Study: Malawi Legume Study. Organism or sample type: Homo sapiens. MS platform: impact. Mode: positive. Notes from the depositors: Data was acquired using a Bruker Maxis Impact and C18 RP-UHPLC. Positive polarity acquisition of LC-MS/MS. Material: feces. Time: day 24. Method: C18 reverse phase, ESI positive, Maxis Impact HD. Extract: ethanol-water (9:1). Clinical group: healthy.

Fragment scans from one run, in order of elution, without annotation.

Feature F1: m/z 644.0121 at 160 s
644.0107[1.000], 641.5024[0.108], 641.0093[0.092], 602.0307[0.076], 181.0240[0.059], 141.0728[0.056], 542.5395[0.049], 618.9756[0.049], 624.7247[0.049], 436.4120[0.047]

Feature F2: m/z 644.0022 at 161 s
644.0095[1.000], 641.0095[0.119], 641.5088[0.074], 409.2453[0.069], 476.9635[0.050], 576.2254[0.047], 374.9423[0.042], 439.2366[0.042], 502.0013[0.042], 506.0458[0.041]

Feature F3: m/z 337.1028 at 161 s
337.1012[1.000], 205.1005[0.229], 128.0701[0.221], 149.0803[0.141], 317.1633[0.141], 219.1985[0.109], 166.0893[0.106], 164.0708[0.100], 169.0548[0.100], 181.0262[0.088]

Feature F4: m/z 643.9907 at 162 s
602.0275[1.000], 641.0020[0.707], 602.0654[0.348], 430.0645[0.212], 219.0761[0.201], 641.3602[0.201], 231.1821[0.179], 424.2354[0.179], 540.1797[0.174], 617.9652[0.174]

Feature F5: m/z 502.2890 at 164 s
236.1286[1.000], 220.9788[0.340], 250.1432[0.333], 307.1977[0.320], 212.9131[0.313], 324.2198[0.313], 306.2122[0.271], 340.0234[0.250], 408.1753[0.250], 272.8552[0.243]

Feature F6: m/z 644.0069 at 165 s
644.0135[1.000], 640.9980[0.392], 602.0253[0.311], 337.0839[0.214], 442.0768[0.142], 243.9413[0.136], 570.2554[0.133], 365.0703[0.113], 535.8148[0.110], 561.4062[0.110]

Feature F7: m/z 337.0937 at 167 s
313.2080[1.000], 226.1380[0.789], 139.0778[0.692], 120.0814[0.654], 229.0704[0.596], 247.0636[0.577], 201.0009[0.558], 233.0291[0.558], 107.0506[0.519], 135.0453[0.481]

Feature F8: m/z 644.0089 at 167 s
644.0110[1.000], 641.0029[0.215], 642.3767[0.197], 602.0143[0.080], 456.2794[0.068], 641.5002[0.063], 640.3463[0.056], 196.1359[0.054], 242.1478[0.051], 325.1842[0.046]

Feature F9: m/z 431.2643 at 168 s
431.2603[1.000], 307.1873[0.298], 181.1038[0.162], 253.0219[0.139], 306.1781[0.136], 409.8134[0.136], 367.0803[0.118], 296.1998[0.115], 137.0621[0.112], 249.0884[0.112]

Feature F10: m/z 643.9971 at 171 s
602.0239[1.000], 641.0014[0.667], 603.0236[0.277], 353.9557[0.270], 591.0526[0.255], 641.5098[0.255], 605.0326[0.227], 575.9847[0.220], 579.5862[0.213], 614.0165[0.213]

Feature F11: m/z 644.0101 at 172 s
644.0117[1.000], 641.0037[0.163], 641.5043[0.065], 602.0212[0.046], 641.9971[0.019], 642.3199[0.010], 622.0238[0.008], 621.9968[0.007], 641.2480[0.007], 642.1874[0.006]

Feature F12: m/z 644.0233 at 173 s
641.0051[1.000], 602.0228[0.444], 482.0864[0.292], 327.9926[0.271], 624.3369[0.257], 542.0206[0.250], 642.2884[0.250], 388.6772[0.243], 388.4453[0.236], 444.2115[0.236]

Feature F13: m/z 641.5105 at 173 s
602.0339[1.000], 436.9962[0.386], 518.0265[0.386], 562.0240[0.375], 346.1388[0.364], 368.9807[0.364], 447.9827[0.364], 513.8779[0.364], 588.8982[0.352], 436.1716[0.341]

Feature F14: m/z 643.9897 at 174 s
641.0129[1.000], 173.1255[0.414], 376.9454[0.345], 621.9559[0.345], 602.0231[0.310], 449.2189[0.293], 86.0986[0.284], 547.0793[0.284], 556.3010[0.276], 603.0832[0.276]

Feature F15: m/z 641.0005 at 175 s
641.0065[1.000], 602.0236[0.325], 428.0385[0.198], 438.1996[0.177], 353.1789[0.156], 486.9043[0.148], 527.9415[0.148], 523.2379[0.144], 603.0308[0.144], 220.9710[0.140]

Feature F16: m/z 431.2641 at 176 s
431.2654[1.000], 307.1838[0.454], 263.1377[0.164], 142.0641[0.158], 308.1975[0.158], 159.0910[0.148], 364.8890[0.126], 390.9819[0.123], 250.1331[0.120], 415.7258[0.120]

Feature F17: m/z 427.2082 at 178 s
427.2087[1.000], 303.1309[0.977], 304.1290[0.361], 203.0602[0.133], 313.1945[0.133], 393.3336[0.127], 416.0716[0.121], 140.0644[0.107], 261.1360[0.098], 405.3882[0.098]

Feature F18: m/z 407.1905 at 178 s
407.1931[1.000], 339.2201[0.125], 86.0961[0.114], 306.7530[0.094], 154.0894[0.073], 358.9481[0.073], 167.0182[0.071], 343.2182[0.069], 361.9827[0.069], 380.0151[0.067]

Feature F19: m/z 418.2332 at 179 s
418.2312[1.000], 294.1595[0.793], 293.1446[0.333], 175.0861[0.198], 193.0951[0.198], 295.1577[0.149], 139.9301[0.116], 398.1949[0.116], 249.1467[0.104], 166.0857[0.099]

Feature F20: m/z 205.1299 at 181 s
205.1290[1.000], 178.1176[0.146], 196.1345[0.036], 179.1245[0.023], 193.1207[0.023], 186.0373[0.021], 163.0993[0.021], 188.0932[0.021], 182.9588[0.019], 141.0631[0.017]

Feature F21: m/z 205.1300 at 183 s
205.1292[1.000], 178.1210[0.177], 102.9718[0.048], 162.0033[0.043], 84.9634[0.040], 184.0046[0.034], 195.0847[0.034], 142.0517[0.032], 173.0109[0.031], 195.0248[0.030]

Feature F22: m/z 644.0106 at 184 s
644.0099[1.000], 641.0053[0.219], 602.0200[0.131], 467.0172[0.084], 641.5096[0.063], 86.1030[0.061], 396.1867[0.061], 580.5467[0.061], 215.0232[0.059], 621.9715[0.058]

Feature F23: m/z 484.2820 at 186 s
484.2759[1.000], 206.1172[0.423], 318.2177[0.393], 336.2263[0.194], 86.0980[0.188], 277.1908[0.170], 319.2191[0.108], 278.0920[0.106], 175.0413[0.090], 433.1871[0.084]

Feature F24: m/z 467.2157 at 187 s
467.2152[1.000], 331.2083[0.133], 184.0699[0.121], 403.1117[0.108], 420.2532[0.108], 420.8507[0.108], 270.9089[0.102], 372.9697[0.102], 465.2616[0.102], 249.1024[0.099]

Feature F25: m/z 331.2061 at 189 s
331.2048[1.000], 149.0588[0.195], 283.9953[0.124], 97.1000[0.098], 285.0710[0.098], 178.0763[0.088], 227.0781[0.085], 264.0208[0.085], 311.1956[0.081], 253.1975[0.075]

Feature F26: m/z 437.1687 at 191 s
437.1647[1.000], 378.0969[0.474], 420.1385[0.256], 379.0999[0.120], 151.1169[0.100], 366.1051[0.091], 291.0623[0.089], 333.1208[0.089], 350.0749[0.085], 292.0771[0.080]

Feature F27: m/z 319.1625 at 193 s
166.0862[1.000], 194.0807[0.734], 304.1176[0.509], 148.0754[0.419], 319.1611[0.338], 301.1550[0.297], 258.1107[0.279], 291.1715[0.176], 167.0905[0.160], 134.0614[0.137]

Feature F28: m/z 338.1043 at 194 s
338.1072[1.000], 262.1181[0.307], 331.1988[0.295], 332.2284[0.289], 305.1389[0.265], 203.0773[0.259], 246.0211[0.259], 336.0305[0.253], 302.7792[0.199], 336.2315[0.199]

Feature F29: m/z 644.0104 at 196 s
644.0118[1.000], 641.0041[0.123], 602.0290[0.038], 641.5040[0.037], 642.2969[0.032], 622.0383[0.019], 460.2145[0.017], 545.1208[0.016], 640.7178[0.015], 534.9944[0.012]

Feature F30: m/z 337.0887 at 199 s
166.0856[1.000], 303.1366[0.663], 326.0296[0.651], 158.1377[0.494], 285.1107[0.482], 257.0428[0.446], 153.0206[0.434], 292.1831[0.434], 180.1052[0.422], 331.2053[0.410]

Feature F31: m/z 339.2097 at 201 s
337.1031[1.000], 124.0780[0.160], 239.1530[0.139], 277.1807[0.131], 262.1555[0.104], 294.0181[0.091], 108.0845[0.085], 149.0229[0.083], 228.1384[0.080], 273.1536[0.077]

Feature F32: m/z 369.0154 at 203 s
349.0055[1.000], 271.9314[0.811], 243.9307[0.771], 337.9980[0.581], 338.9897[0.581], 352.9417[0.554], 84.9641[0.527], 86.1019[0.514], 110.0526[0.500], 326.1677[0.500]

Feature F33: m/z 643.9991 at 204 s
640.9957[1.000], 602.0314[0.933], 312.8812[0.733], 438.1007[0.700], 531.4020[0.667], 263.1367[0.633], 386.2194[0.633], 327.1564[0.617], 468.9752[0.600], 528.9796[0.600]

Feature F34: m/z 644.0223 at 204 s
641.0007[1.000], 602.0165[0.688], 641.9940[0.594], 641.6220[0.521], 642.5037[0.500], 579.0817[0.417], 291.0868[0.406], 161.0447[0.375], 252.9468[0.344], 516.7710[0.344]

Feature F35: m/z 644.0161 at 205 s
644.0085[1.000], 640.9999[0.161], 641.4977[0.100], 480.5850[0.097], 642.0027[0.083], 537.9803[0.072], 602.0462[0.066], 596.1857[0.064], 439.0765[0.061], 280.9055[0.054]

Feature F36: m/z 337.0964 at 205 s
335.1821[1.000], 285.9891[0.557], 289.9730[0.486], 251.0709[0.443], 313.8469[0.429], 279.9358[0.414], 299.0018[0.414], 267.1712[0.371], 290.2342[0.371], 308.9111[0.371]

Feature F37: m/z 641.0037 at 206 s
641.0067[1.000], 602.0156[0.522], 297.9381[0.333], 159.0340[0.319], 299.0253[0.297], 147.0773[0.254], 173.0600[0.246], 443.3177[0.239], 451.0570[0.232], 425.0767[0.217]

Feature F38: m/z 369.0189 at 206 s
247.9367[1.000], 350.0223[0.705], 274.9258[0.688], 128.9748[0.623], 330.9889[0.623], 248.9228[0.606], 297.1437[0.590], 341.1503[0.574], 255.1107[0.558], 107.1274[0.541]

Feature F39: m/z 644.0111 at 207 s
644.0095[1.000], 602.0323[0.114], 641.0060[0.065], 403.8228[0.058], 505.3012[0.055], 399.8452[0.049], 323.1651[0.047], 299.0703[0.046], 469.9509[0.044], 540.0233[0.044]

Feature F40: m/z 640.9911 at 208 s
487.9951[1.000], 388.1731[0.979], 602.0117[0.979], 250.9712[0.833], 561.5746[0.749], 316.9299[0.708], 407.4741[0.708], 455.9977[0.708], 565.5155[0.708], 489.9265[0.625]

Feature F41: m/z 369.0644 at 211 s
369.0641[1.000], 245.9358[0.172], 361.0931[0.169], 247.9318[0.151], 241.0368[0.146], 297.0374[0.124], 161.1353[0.122], 261.0616[0.116], 235.2578[0.114], 339.2251[0.095]

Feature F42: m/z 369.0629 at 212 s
369.0652[1.000], 327.0480[0.433], 343.0788[0.262], 359.0066[0.256], 241.0395[0.244], 292.0286[0.244], 360.2761[0.238], 236.2048[0.219], 257.0283[0.219], 358.0176[0.219]

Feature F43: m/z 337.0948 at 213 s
313.2072[1.000], 214.1320[0.731], 335.1763[0.687], 331.2090[0.522], 264.1319[0.507], 324.6588[0.507], 227.7628[0.463], 135.0019[0.448], 274.1339[0.433], 257.1371[0.418]

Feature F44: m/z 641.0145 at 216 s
641.0128[1.000], 601.9736[0.283], 365.1039[0.234], 456.0010[0.228], 571.1412[0.223], 444.8344[0.207], 581.6221[0.207], 428.1166[0.196], 576.1614[0.196], 379.8050[0.190]

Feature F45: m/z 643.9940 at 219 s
641.0039[1.000], 249.2057[0.414], 640.0287[0.397], 641.5060[0.397], 600.5961[0.324], 635.0084[0.324], 395.0557[0.315], 490.9953[0.315], 640.9275[0.306], 462.9632[0.297]

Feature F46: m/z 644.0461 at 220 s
641.5007[1.000], 641.0026[0.762], 603.0355[0.655], 290.9116[0.429], 641.9988[0.429], 470.6920[0.417], 316.0400[0.393], 622.0263[0.393], 188.0331[0.381], 334.0682[0.381]

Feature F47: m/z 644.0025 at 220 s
644.0102[1.000], 641.0089[0.286], 641.5104[0.155], 412.1265[0.096], 641.3646[0.080], 471.0849[0.078], 582.0254[0.076], 599.0024[0.074], 161.9516[0.070], 572.4479[0.067]

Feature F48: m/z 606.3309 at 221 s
606.3362[1.000], 358.1688[0.246], 359.1842[0.195], 86.0992[0.152], 306.9020[0.146], 450.7156[0.140], 394.1222[0.135], 468.8660[0.132], 317.1471[0.129], 198.9433[0.120]

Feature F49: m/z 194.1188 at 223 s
135.0400[1.000], 107.0502[0.360], 170.9762[0.360], 102.9714[0.326], 160.9559[0.315], 188.9595[0.281], 123.0739[0.270], 188.1324[0.270], 134.9637[0.258], 167.9630[0.202]

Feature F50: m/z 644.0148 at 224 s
644.0115[1.000], 641.0007[0.218], 602.0251[0.092], 264.2756[0.049], 641.5081[0.049], 307.1644[0.040], 599.3823[0.036], 233.9254[0.035], 534.1539[0.035], 543.6720[0.035]

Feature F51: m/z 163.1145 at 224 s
160.0688[1.000], 131.0426[0.584], 119.0198[0.492], 163.1121[0.492], 147.0852[0.446], 123.0646[0.400], 116.9651[0.338], 137.0555[0.338], 117.0552[0.308], 139.9815[0.292]

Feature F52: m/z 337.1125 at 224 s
124.0777[1.000], 240.0724[0.565], 125.0816[0.459], 335.1725[0.459], 292.9138[0.412], 277.9886[0.365], 318.6859[0.365], 159.0747[0.329], 178.9990[0.318], 276.1139[0.294]

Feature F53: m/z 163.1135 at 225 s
137.0571[1.000], 140.0308[0.723], 149.0620[0.639], 163.1136[0.437], 80.9494[0.378], 86.0067[0.294], 151.0731[0.277], 84.9623[0.269], 85.0308[0.260], 124.9926[0.235]

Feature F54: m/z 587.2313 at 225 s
343.1626[1.000], 464.2038[0.137], 344.1650[0.101], 467.2368[0.081], 295.1437[0.067], 348.2097[0.067], 346.1990[0.065], 210.1098[0.062], 437.5072[0.052], 200.1577[0.049]

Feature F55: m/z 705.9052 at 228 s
644.0145[1.000], 217.1224[0.231], 646.0171[0.146], 498.9969[0.139], 645.0210[0.133], 317.1414[0.122], 167.0906[0.116], 642.2598[0.116], 316.1599[0.109], 682.6815[0.109]

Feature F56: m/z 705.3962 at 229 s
644.0094[1.000], 217.1187[0.438], 645.0177[0.162], 606.2330[0.119], 611.0176[0.110], 114.0476[0.099], 391.9141[0.099], 569.5221[0.099], 83.0199[0.096], 338.9624[0.093]

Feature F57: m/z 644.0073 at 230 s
644.0125[1.000], 641.0055[0.203], 602.0190[0.144], 641.2943[0.040], 531.2443[0.037], 519.3010[0.035], 497.1400[0.033], 546.6539[0.033], 433.2567[0.032], 538.0358[0.032]

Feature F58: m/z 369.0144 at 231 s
353.2393[1.000], 301.9668[0.640], 347.1405[0.547], 97.0697[0.520], 339.0025[0.507], 355.9596[0.480], 194.1234[0.467], 147.0290[0.440], 326.0374[0.440], 82.0742[0.427]

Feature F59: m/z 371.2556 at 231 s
353.2487[1.000], 349.0020[0.446], 358.0105[0.442], 317.9315[0.335], 335.2346[0.335], 337.9973[0.312], 267.9832[0.227], 339.0036[0.212], 348.0119[0.200], 309.9505[0.196]

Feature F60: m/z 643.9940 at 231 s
640.9968[1.000], 254.9244[0.744], 618.0291[0.512], 338.0052[0.500], 421.3119[0.488], 565.2072[0.488], 619.1938[0.488], 247.9202[0.465], 641.2936[0.465], 547.0703[0.419]

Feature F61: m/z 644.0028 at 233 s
644.0096[1.000], 602.0363[0.165], 609.0002[0.150], 400.0724[0.142], 271.2171[0.107], 275.0222[0.107], 387.8899[0.098], 561.1179[0.098], 627.1060[0.098], 641.0186[0.098]

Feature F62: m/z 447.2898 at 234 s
447.2891[1.000], 355.2465[0.141], 382.2782[0.109], 398.8131[0.106], 268.1219[0.101], 387.4724[0.096], 158.9326[0.090], 311.1031[0.090], 443.1987[0.090], 334.9272[0.082]

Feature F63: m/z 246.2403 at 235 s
246.2425[1.000], 219.0779[0.129], 95.0852[0.109], 202.0374[0.109], 206.1366[0.106], 241.9089[0.099], 126.9725[0.096], 179.0027[0.079], 232.1898[0.069], 228.2320[0.066]

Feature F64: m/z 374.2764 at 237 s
355.2618[1.000], 356.2608[0.311], 159.1196[0.156], 374.2785[0.116], 119.0884[0.108], 247.1685[0.095], 199.1475[0.093], 213.1578[0.088], 358.0134[0.086], 145.1020[0.086]

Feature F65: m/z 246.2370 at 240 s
246.2408[1.000], 233.1259[0.103], 209.7825[0.064], 163.1434[0.062], 175.0968[0.060], 116.9864[0.054], 187.9621[0.051], 156.9723[0.047], 218.9619[0.047], 123.9871[0.045]

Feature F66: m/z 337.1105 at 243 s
331.2068[1.000], 147.0769[0.906], 205.0750[0.604], 335.2057[0.566], 133.0703[0.528], 270.1562[0.510], 289.1814[0.510], 249.1263[0.491], 251.8125[0.491], 335.2309[0.491]

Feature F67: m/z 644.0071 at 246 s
644.0102[1.000], 217.1152[0.135], 641.3149[0.126], 593.1960[0.105], 505.1987[0.098], 641.0007[0.096], 165.1315[0.086], 640.9559[0.084], 505.7046[0.082], 310.0224[0.077]

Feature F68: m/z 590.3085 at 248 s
464.2126[1.000], 465.2258[0.806], 343.1632[0.630], 590.3052[0.627], 346.1883[0.591], 333.1792[0.414], 406.2099[0.312], 467.2342[0.310], 421.2295[0.266], 405.2014[0.211]

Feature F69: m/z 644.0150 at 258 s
644.0156[1.000], 640.9794[0.167], 596.9413[0.148], 341.7024[0.142], 271.0397[0.114], 583.2052[0.103], 201.0942[0.092], 164.1077[0.089], 405.1245[0.089], 467.0284[0.089]

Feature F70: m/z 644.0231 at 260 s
641.0015[1.000], 641.5099[0.475], 354.3112[0.384], 274.9302[0.353], 555.3536[0.353], 213.7945[0.343], 433.9748[0.343], 415.9680[0.333], 566.0024[0.333], 576.7655[0.333]

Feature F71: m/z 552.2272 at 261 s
529.2111[1.000], 511.2114[0.379], 431.2519[0.218], 493.2008[0.211], 413.2332[0.156], 395.2228[0.113], 331.0491[0.109], 528.2040[0.098], 414.2462[0.086], 239.1120[0.084]

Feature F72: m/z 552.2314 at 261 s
529.2117[1.000], 413.2325[0.642], 511.2044[0.395], 530.2176[0.370], 431.2427[0.266], 512.2179[0.263], 494.1951[0.224], 493.1931[0.166], 531.2028[0.159], 395.2269[0.148]

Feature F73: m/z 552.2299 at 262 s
529.2167[1.000], 413.2394[0.502], 431.2457[0.236], 395.2247[0.234], 511.2040[0.191], 530.2166[0.184], 512.2064[0.166], 531.2422[0.134], 493.1958[0.132], 413.2021[0.114]

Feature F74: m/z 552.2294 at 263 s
529.2143[1.000], 511.2025[0.407], 413.2353[0.348], 395.2252[0.190], 530.2220[0.181], 493.1960[0.177], 431.2461[0.145], 414.2341[0.109], 413.1584[0.081], 432.2438[0.058]

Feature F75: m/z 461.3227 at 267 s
461.3216[1.000], 458.3098[0.131], 382.2850[0.082], 420.5166[0.078], 441.7202[0.076], 373.0757[0.073], 381.1271[0.073], 86.9335[0.067], 431.2850[0.067], 88.1177[0.062]

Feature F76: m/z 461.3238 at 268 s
461.3260[1.000], 193.1862[0.116], 316.2057[0.116], 344.1377[0.099], 201.9241[0.096], 314.2049[0.096], 224.9393[0.093], 373.1908[0.093], 328.9343[0.090], 332.0880[0.087]

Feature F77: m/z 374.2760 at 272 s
355.2617[1.000], 356.2654[0.310], 239.1784[0.101], 374.2753[0.092], 213.1620[0.079], 245.1525[0.078], 254.2016[0.073], 337.2517[0.065], 199.1474[0.060], 145.1008[0.056]

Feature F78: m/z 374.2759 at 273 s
355.2619[1.000], 356.2646[0.289], 239.1784[0.105], 374.2759[0.096], 199.1462[0.073], 245.1529[0.072], 254.2010[0.068], 213.1621[0.064], 337.2511[0.063], 159.1159[0.060]

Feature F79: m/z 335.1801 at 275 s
335.1794[1.000], 318.1173[0.147], 248.1538[0.102], 233.1306[0.091], 312.0616[0.091], 320.2947[0.089], 247.0137[0.086], 260.0029[0.080], 302.0519[0.078], 331.1868[0.072]

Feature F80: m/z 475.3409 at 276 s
475.3361[1.000], 273.1983[0.165], 155.1064[0.141], 465.2665[0.135], 392.2110[0.128], 431.2690[0.128], 459.2045[0.118], 343.2167[0.115], 432.2730[0.111], 99.0355[0.108]

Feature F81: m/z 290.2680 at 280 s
290.2645[1.000], 242.1283[0.141], 260.9655[0.126], 116.0042[0.111], 242.2447[0.103], 281.1207[0.103], 279.9647[0.100], 86.0689[0.097], 272.2575[0.082], 122.0774[0.076]

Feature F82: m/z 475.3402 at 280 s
475.3360[1.000], 467.2625[0.172], 323.6785[0.137], 163.1429[0.132], 413.2422[0.124], 442.9904[0.094], 233.0399[0.092], 195.0858[0.086], 414.2407[0.086], 413.5099[0.084]

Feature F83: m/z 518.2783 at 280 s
467.2675[1.000], 495.2610[0.598], 401.3403[0.291], 413.2335[0.288], 395.2163[0.285], 482.3081[0.180], 463.2811[0.174], 449.2484[0.165], 432.2437[0.141], 402.3427[0.129]

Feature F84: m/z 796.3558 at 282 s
796.3573[1.000], 671.2778[0.451], 627.2745[0.342], 502.2014[0.302], 503.2017[0.246], 442.1717[0.222], 672.2886[0.222], 180.0992[0.156], 696.6059[0.144], 488.1715[0.102]

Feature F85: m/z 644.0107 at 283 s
644.0127[1.000], 582.0109[0.168], 624.3899[0.118], 602.0160[0.106], 233.1087[0.102], 223.1065[0.090], 267.0313[0.090], 641.0009[0.090], 354.8813[0.087], 447.2420[0.087]

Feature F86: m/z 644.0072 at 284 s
644.0109[1.000], 602.0597[0.128], 642.2013[0.106], 618.0149[0.101], 558.4526[0.098], 540.1699[0.092], 603.8675[0.092], 499.9384[0.090], 103.9795[0.087], 541.2441[0.087]

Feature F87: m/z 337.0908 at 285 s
181.0111[1.000], 290.8925[0.946], 273.1224[0.811], 331.1957[0.811], 313.2028[0.756], 210.0098[0.729], 223.1000[0.675], 228.8814[0.675], 117.9991[0.621], 203.0644[0.621]

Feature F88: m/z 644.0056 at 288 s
644.0137[1.000], 531.5980[0.118], 350.9615[0.109], 509.0574[0.103], 641.4970[0.103], 148.0738[0.097], 526.4300[0.097], 428.9271[0.094], 453.2841[0.094], 357.1250[0.091]

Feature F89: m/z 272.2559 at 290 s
254.2454[1.000], 255.2535[0.251], 272.2592[0.199], 224.2417[0.118], 262.1538[0.090], 240.1511[0.081], 255.2220[0.069], 261.7127[0.052], 183.1799[0.049], 212.1392[0.049]

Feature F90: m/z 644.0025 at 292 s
281.0349[1.000], 625.3745[0.905], 575.5728[0.857], 445.1662[0.810], 538.4003[0.810], 580.3844[0.810], 440.9962[0.762], 495.2552[0.762], 642.2814[0.762], 422.2759[0.738]

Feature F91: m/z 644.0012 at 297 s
644.0106[1.000], 641.0138[0.173], 436.9309[0.101], 366.9003[0.099], 640.7350[0.093], 239.0224[0.090], 265.0146[0.082], 487.4189[0.082], 131.0749[0.079], 590.8504[0.079]

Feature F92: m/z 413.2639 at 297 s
413.2644[1.000], 388.9036[0.106], 217.2020[0.082], 313.0948[0.067], 331.2077[0.062], 375.2185[0.056], 276.0533[0.053], 211.1503[0.051], 372.2712[0.051], 331.2328[0.050]

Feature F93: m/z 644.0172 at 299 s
644.0148[1.000], 557.0225[0.117], 622.0259[0.107], 601.4329[0.093], 642.5154[0.093], 376.1985[0.091], 380.6785[0.091], 544.9323[0.091], 641.0207[0.091], 455.1432[0.085]

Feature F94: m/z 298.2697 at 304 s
280.2623[1.000], 95.0889[0.190], 278.2205[0.145], 258.2502[0.141], 214.2231[0.138], 298.2653[0.138], 145.0996[0.135], 225.1286[0.119], 271.8961[0.119], 280.1928[0.119]

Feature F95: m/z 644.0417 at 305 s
641.0116[1.000], 317.0485[0.535], 597.0095[0.424], 450.8114[0.363], 561.2303[0.363], 158.0648[0.333], 297.1759[0.323], 344.6767[0.323], 531.3290[0.323], 414.1620[0.303]

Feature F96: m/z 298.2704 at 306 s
280.2629[1.000], 281.2624[0.213], 298.2686[0.126], 279.2283[0.116], 89.0626[0.113], 256.0803[0.111], 81.0713[0.103], 262.2516[0.098], 266.1148[0.085], 206.9543[0.082]

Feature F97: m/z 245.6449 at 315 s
234.1366[1.000], 225.1276[0.561], 243.1438[0.424], 177.0959[0.183], 201.1236[0.180], 119.0869[0.160], 107.0891[0.148], 178.0930[0.142], 124.0867[0.137], 93.0754[0.128]

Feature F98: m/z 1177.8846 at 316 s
357.2761[1.000], 785.5928[0.650], 358.2812[0.257], 786.5959[0.247], 375.2904[0.149], 787.6005[0.115], 339.2661[0.091], 359.2832[0.051], 340.2784[0.035], 189.1660[0.033]

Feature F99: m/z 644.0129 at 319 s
644.0101[1.000], 613.1529[0.170], 641.0060[0.121], 402.3648[0.103], 281.0542[0.100], 299.2387[0.100], 456.2631[0.100], 528.6807[0.097], 528.9811[0.091], 563.5309[0.091]

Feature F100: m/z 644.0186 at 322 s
644.0161[1.000], 592.0444[0.101], 636.6409[0.098], 373.2508[0.094], 258.0409[0.089], 281.0381[0.080], 317.0609[0.075], 459.7446[0.075], 600.6504[0.075], 500.6959[0.073]
